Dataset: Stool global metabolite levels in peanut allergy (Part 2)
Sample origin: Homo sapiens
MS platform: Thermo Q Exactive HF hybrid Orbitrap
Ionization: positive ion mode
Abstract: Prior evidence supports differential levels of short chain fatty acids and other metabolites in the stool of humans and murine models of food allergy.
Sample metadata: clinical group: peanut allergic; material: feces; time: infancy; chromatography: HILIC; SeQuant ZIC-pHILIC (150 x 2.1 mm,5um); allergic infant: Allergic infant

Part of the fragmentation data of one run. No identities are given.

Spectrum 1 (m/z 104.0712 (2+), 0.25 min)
mz 54.1259 intens 8
mz 58.0661 intens 100
mz 59.9432 intens 6
mz 62.3671 intens 7
mz 64.4155 intens 7
mz 65.1627 intens 7
mz 69.0344 intens 13
mz 71.3910 intens 7
mz 73.0808 intens 8
mz 73.1012 intens 7
mz 73.1281 intens 11
mz 73.1402 intens 7
mz 73.2531 intens 9
mz 76.2237 intens 8
mz 76.2745 intens 9
mz 76.3296 intens 8
mz 77.9439 intens 7
mz 79.6229 intens 8
mz 79.6364 intens 9
mz 83.2024 intens 9
mz 86.0610 intens 41
mz 86.3618 intens 8
mz 87.0444 intens 68
mz 94.5281 intens 8
mz 95.5812 intens 6
mz 99.3143 intens 7
mz 104.0713 intens 23
mz 107.8791 intens 7

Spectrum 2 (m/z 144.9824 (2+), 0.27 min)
mz 58.9366 intens 3
mz 62.9300 intens 48
mz 69.0708 intens 4
mz 72.0454 intens 6
mz 75.7426 intens 3
mz 75.8183 intens 3
mz 76.0287 intens 2
mz 79.0641 intens 3
mz 79.0692 intens 3
mz 79.0959 intens 3
mz 79.1012 intens 3
mz 79.2188 intens 2
mz 79.3440 intens 2
mz 82.5870 intens 2
mz 82.6481 intens 3
mz 82.6539 intens 3
mz 86.0972 intens 48
mz 86.3631 intens 3
mz 86.3691 intens 2
mz 94.9110 intens 4
mz 107.8805 intens 3
mz 121.9665 intens 100
mz 128.1074 intens 34
mz 144.9823 intens 19
mz 154.0509 intens 3

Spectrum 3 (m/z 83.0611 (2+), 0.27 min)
mz 54.1217 intens 6
mz 60.3479 intens 4
mz 75.6194 intens 4
mz 75.6545 intens 5
mz 77.9370 intens 4
mz 77.9437 intens 4
mz 78.9392 intens 5
mz 78.9757 intens 5
mz 78.9809 intens 7
mz 80.1874 intens 5
mz 83.0612 intens 100
mz 86.3284 intens 4
mz 94.7427 intens 5
mz 104.4590 intens 5

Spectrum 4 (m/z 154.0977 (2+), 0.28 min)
mz 68.0501 intens 3
mz 83.0609 intens 2
mz 86.0607 intens 2
mz 95.0610 intens 100
mz 112.0874 intens 20
mz 136.0872 intens 23
mz 154.0977 intens 62

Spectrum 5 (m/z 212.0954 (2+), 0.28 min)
mz 58.0661 intens 5
mz 58.9355 intens 1
mz 72.0816 intens 5
mz 76.1409 intens 1
mz 77.8127 intens 1
mz 77.9441 intens 1
mz 79.4935 intens 1
mz 79.5669 intens 1
mz 79.5803 intens 1
mz 79.5914 intens 1
mz 79.6177 intens 1
mz 83.1593 intens 1
mz 86.9921 intens 1
mz 87.0947 intens 1
mz 88.0762 intens 1
mz 90.0920 intens 2
mz 91.0198 intens 1
mz 95.4681 intens 1
mz 99.3380 intens 1
mz 105.1141 intens 1
mz 107.8836 intens 1
mz 123.0116 intens 4
mz 152.7478 intens 1
mz 195.1139 intens 3
mz 200.1669 intens 1
mz 212.0953 intens 100
mz 216.4818 intens 1
mz 223.7298 intens 1

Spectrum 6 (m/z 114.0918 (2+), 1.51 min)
mz 54.1241 intens 1
mz 55.0548 intens 1
mz 66.4703 intens 1
mz 69.0708 intens 5
mz 75.1760 intens 1
mz 75.2227 intens 1
mz 75.2559 intens 1
mz 77.9399 intens 1
mz 78.5271 intens 1
mz 78.5322 intens 1
mz 78.5967 intens 1
mz 78.6123 intens 1
mz 79.0551 intens 6
mz 82.0540 intens 1
mz 82.0593 intens 1
mz 82.1281 intens 1
mz 85.8239 intens 1
mz 86.3575 intens 1
mz 96.0815 intens 5
mz 96.2160 intens 1
mz 96.2230 intens 1
mz 97.0654 intens 1
mz 98.8432 intens 1
mz 103.8452 intens 1
mz 107.8734 intens 1
mz 109.2353 intens 1
mz 109.3756 intens 1
mz 114.0918 intens 100

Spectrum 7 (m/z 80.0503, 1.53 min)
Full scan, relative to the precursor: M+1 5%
mz 53.0395 intens 1
mz 80.0503 intens 100

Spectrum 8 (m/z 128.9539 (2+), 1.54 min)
mz 58.7533 intens 1
mz 61.9749 intens 2
mz 62.9825 intens 25
mz 64.4154 intens 1
mz 66.0280 intens 1
mz 77.8445 intens 1
mz 86.3621 intens 2
mz 89.0012 intens 1
mz 96.2266 intens 2
mz 99.1238 intens 2
mz 102.6270 intens 2
mz 119.9222 intens 1
mz 120.1428 intens 2
mz 121.7833 intens 2
mz 128.9538 intens 100
mz 137.8812 intens 2

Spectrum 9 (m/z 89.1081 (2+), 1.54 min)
mz 72.0816 intens 100

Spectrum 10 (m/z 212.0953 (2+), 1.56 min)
mz 58.0660 intens 5
mz 59.0500 intens 1
mz 72.0816 intens 5
mz 77.7891 intens 1
mz 81.4769 intens 1
mz 85.0984 intens 1
mz 88.0763 intens 2
mz 90.0919 intens 3
mz 102.9660 intens 1
mz 107.8851 intens 1
mz 123.0112 intens 3
mz 168.0688 intens 1
mz 212.0953 intens 100
mz 217.1636 intens 1

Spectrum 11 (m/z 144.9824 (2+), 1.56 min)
mz 54.1274 intens 3
mz 62.9299 intens 49
mz 70.6989 intens 2
mz 72.0968 intens 2
mz 72.1225 intens 3
mz 77.9434 intens 3
mz 78.3032 intens 2
mz 78.3746 intens 2
mz 78.4304 intens 2
mz 78.5067 intens 3
mz 81.8315 intens 2
mz 82.0082 intens 2
mz 85.5483 intens 2
mz 85.5780 intens 3
mz 85.7239 intens 3
mz 85.8110 intens 3
mz 85.8389 intens 2
mz 86.0971 intens 5
mz 86.3667 intens 3
mz 98.6936 intens 2
mz 103.9565 intens 5
mz 107.8830 intens 2
mz 121.7851 intens 2
mz 121.9666 intens 100
mz 128.1076 intens 4
mz 130.7614 intens 3
mz 144.9823 intens 14
mz 152.5211 intens 2

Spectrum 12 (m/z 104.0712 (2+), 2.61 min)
mz 54.1291 intens 30
mz 58.0660 intens 37
mz 58.9394 intens 35
mz 70.6988 intens 29
mz 71.5697 intens 40
mz 71.5881 intens 30
mz 71.7122 intens 30
mz 77.8311 intens 27
mz 77.9225 intens 40
mz 77.9472 intens 45
mz 77.9535 intens 35
mz 77.9736 intens 35
mz 77.9809 intens 31
mz 78.0352 intens 28
mz 78.0523 intens 42
mz 78.0989 intens 31
mz 78.1288 intens 35
mz 85.3684 intens 32
mz 86.0608 intens 61
mz 89.2839 intens 32
mz 93.4608 intens 40
mz 93.5581 intens 36
mz 96.2273 intens 49
mz 104.0712 intens 100
mz 107.8830 intens 43
mz 108.5552 intens 37
mz 120.5391 intens 30
mz 121.7920 intens 34
